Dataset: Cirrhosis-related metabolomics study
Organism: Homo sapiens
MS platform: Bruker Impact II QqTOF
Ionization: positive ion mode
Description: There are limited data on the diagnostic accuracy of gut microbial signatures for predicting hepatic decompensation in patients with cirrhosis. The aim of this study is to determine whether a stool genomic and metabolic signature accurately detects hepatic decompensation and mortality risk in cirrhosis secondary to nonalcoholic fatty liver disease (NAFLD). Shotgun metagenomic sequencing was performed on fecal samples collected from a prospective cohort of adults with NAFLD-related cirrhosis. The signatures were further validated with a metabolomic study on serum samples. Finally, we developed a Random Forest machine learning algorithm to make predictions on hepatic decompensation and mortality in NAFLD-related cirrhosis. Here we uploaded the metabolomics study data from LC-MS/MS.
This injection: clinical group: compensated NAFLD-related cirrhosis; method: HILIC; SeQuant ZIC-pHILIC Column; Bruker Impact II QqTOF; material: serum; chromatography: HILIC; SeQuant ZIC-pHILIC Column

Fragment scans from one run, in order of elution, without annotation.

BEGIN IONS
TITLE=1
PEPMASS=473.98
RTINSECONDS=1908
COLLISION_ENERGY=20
464.96 76
473.97 100
END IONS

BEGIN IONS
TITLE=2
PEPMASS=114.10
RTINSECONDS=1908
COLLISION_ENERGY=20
70.07 94
114.07 100
END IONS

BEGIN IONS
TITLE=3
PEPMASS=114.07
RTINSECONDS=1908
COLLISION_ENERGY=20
70.07 100
114.07 63
END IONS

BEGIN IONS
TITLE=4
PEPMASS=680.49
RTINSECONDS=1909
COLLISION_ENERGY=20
607.40 23
608.40 11
663.46 100
664.46 46
665.47 18
END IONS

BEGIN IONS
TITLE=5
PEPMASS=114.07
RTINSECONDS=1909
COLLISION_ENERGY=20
70.07 100
114.07 75
END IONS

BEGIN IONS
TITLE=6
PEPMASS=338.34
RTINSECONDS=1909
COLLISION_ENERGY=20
90.06 86
338.35 100
END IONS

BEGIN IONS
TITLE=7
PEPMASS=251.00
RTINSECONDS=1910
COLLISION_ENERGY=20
196.97 36
223.98 100
241.99 99
250.99 37
END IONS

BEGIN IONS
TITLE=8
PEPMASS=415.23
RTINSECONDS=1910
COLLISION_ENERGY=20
119.09 100
END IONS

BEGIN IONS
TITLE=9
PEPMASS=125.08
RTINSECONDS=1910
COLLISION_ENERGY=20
125.08 100
END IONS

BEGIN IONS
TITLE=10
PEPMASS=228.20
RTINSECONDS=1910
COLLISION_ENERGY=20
67.06 38
81.07 50
95.09 100
109.11 50
END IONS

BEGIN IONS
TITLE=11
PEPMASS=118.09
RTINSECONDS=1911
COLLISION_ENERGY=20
72.08 100
END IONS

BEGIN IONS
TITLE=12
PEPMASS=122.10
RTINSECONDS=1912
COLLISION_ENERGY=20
122.10 100
END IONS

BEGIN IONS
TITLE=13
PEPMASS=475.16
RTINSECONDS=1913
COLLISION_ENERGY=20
473.97 100
END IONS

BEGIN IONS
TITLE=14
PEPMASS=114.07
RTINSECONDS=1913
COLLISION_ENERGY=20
70.07 74
114.07 100
END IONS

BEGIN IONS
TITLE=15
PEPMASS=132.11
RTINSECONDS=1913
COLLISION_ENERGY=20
86.10 100
END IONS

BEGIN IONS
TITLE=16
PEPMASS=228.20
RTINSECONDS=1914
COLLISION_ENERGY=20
67.06 51
81.07 43
83.09 44
95.09 100
109.11 53
END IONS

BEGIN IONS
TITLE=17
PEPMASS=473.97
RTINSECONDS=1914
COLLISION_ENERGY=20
464.97 78
473.96 100
END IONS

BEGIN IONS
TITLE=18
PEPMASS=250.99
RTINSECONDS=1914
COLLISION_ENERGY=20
196.97 62
223.98 83
241.99 100
250.99 62
END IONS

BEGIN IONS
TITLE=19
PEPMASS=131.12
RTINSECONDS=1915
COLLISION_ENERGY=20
86.10 100
END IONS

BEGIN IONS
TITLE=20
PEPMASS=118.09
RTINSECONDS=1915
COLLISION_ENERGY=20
72.08 100
END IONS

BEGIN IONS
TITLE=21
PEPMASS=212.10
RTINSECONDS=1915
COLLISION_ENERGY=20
212.10 100
END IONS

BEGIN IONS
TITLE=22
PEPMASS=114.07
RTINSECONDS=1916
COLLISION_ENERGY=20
70.07 100
114.07 61
END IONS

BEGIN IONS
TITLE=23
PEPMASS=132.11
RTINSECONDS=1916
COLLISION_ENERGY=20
86.10 100
END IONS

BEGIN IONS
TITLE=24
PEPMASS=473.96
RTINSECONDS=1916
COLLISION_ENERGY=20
464.97 67
473.96 100
END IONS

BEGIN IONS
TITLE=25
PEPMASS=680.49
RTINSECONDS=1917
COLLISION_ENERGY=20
607.40 20
608.41 10
663.46 100
664.46 42
665.47 10
END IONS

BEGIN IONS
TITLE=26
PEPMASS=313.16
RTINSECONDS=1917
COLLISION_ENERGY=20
91.06 100
149.03 40
311.21 36
END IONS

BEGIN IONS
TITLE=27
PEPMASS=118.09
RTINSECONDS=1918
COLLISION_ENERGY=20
72.08 100
END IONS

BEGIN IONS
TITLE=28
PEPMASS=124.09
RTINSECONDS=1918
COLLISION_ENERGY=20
122.10 100
END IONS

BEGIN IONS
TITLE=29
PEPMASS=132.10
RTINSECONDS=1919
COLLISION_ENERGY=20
86.10 100
END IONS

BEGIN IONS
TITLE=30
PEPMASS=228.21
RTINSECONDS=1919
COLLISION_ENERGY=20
81.07 70
83.09 54
95.09 100
109.11 67
END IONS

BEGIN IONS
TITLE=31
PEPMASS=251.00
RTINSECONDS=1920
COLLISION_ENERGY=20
196.97 82
223.98 94
241.99 100
250.99 63
END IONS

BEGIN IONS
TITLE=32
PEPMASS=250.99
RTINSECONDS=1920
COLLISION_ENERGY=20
196.97 60
223.98 100
241.99 62
250.99 53
END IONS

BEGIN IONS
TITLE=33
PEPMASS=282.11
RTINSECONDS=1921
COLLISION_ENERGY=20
73.03 100
END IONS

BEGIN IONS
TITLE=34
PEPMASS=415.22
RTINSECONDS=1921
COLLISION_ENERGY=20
119.09 100
END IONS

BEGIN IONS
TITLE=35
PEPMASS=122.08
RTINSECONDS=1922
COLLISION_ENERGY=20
122.10 100
END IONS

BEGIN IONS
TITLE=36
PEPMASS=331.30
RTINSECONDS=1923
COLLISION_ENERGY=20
91.06 100
149.03 43
END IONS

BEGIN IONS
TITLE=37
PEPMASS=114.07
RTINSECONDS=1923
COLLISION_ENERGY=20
70.07 84
114.07 100
END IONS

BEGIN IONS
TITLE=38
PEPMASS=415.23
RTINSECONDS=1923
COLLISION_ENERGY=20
119.09 100
END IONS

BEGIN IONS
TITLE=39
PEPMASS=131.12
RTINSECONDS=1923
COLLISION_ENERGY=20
86.10 100
END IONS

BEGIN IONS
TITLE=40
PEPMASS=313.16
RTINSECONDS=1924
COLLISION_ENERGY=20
91.06 100
149.03 24
311.21 26
END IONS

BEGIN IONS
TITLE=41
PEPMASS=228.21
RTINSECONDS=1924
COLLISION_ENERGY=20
81.07 40
95.09 100
100.12 32
109.11 37
END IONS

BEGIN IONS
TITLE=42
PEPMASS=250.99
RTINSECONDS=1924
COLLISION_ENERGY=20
196.97 67
223.98 82
241.99 100
250.99 46
END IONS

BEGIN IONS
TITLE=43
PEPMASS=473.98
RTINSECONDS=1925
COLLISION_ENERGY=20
464.97 85
473.96 100
END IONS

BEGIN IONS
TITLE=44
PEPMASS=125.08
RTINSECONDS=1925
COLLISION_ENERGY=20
125.08 100
END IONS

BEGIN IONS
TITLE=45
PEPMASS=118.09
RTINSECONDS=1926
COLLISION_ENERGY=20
72.08 100
END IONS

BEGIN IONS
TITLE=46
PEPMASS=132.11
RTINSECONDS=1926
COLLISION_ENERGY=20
86.10 100
END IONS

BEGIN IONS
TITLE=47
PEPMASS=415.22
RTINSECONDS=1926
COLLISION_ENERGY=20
119.09 100
END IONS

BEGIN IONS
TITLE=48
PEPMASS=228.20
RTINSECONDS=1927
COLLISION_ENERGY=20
67.06 42
83.09 58
95.09 100
END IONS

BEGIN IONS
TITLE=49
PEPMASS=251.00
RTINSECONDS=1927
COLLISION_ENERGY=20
196.97 58
223.98 100
241.99 87
251.00 53
END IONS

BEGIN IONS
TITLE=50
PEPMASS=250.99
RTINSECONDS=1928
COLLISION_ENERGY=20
196.97 75
223.98 100
241.99 100
250.99 47
END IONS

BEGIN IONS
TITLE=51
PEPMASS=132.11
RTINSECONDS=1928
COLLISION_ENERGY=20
86.10 100
END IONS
